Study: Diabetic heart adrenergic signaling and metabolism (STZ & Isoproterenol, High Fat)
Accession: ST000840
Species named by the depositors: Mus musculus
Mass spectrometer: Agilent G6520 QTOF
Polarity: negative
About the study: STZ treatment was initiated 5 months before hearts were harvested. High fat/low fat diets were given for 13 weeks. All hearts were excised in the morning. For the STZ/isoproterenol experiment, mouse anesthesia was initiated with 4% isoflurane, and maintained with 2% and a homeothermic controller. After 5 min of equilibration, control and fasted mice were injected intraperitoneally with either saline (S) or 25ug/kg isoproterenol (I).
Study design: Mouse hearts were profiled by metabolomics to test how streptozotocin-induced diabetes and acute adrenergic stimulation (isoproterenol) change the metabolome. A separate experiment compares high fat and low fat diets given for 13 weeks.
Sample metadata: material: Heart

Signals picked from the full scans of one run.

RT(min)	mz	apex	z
3.11	193.055	6.5e2	-
3.12	455.267	9.9e2	1
3.12	137.036	6.9e2	-
3.12	202.054	6.4e2	-
3.12	499.294	6.3e2	-
3.12	380.980	6.0e2	-
3.14	377.240	1.5e3	-
3.14	397.229	1.2e3	-
3.15	441.249	8.8e2	-
3.15	465.135	8.0e2	-
3.15	312.909	6.2e2	-
3.20	111.002	7.8e2	-
3.20	249.044	7.7e2	-
3.22	176.984	7.5e2	-
3.22	349.022	6.8e2	-
3.24	426.971	8.4e2	-
3.24	389.307	8.3e2	-
3.25	338.344	1.3e3	-
3.27	285.102	1.4e3	-
3.27	330.922	8.7e2	-
3.30	339.200	1.5e3	-
3.32	257.923	6.5e2	-
3.34	465.128	1.1e3	-
3.34	160.842	8.2e2	-
3.34	389.311	6.3e2	-
3.35	256.240	7.6e2	-
3.35	380.975	7.5e2	-
3.35	330.976	7.0e2	-
3.37	116.963	1.5e3	-
3.37	177.043	8.8e2	-
3.37	545.506	6.4e2	-
3.37	176.982	6.0e2	-
3.39	871.621	6.6e2	-
3.39	390.020	6.3e2	-
3.40	285.099	1.3e3	-
3.40	195.907	9.5e2	-
3.40	599.236	7.6e2	-
3.40	613.507	6.7e2	-
3.40	332.270	6.6e2	-
3.42	241.217	6.5e2	-
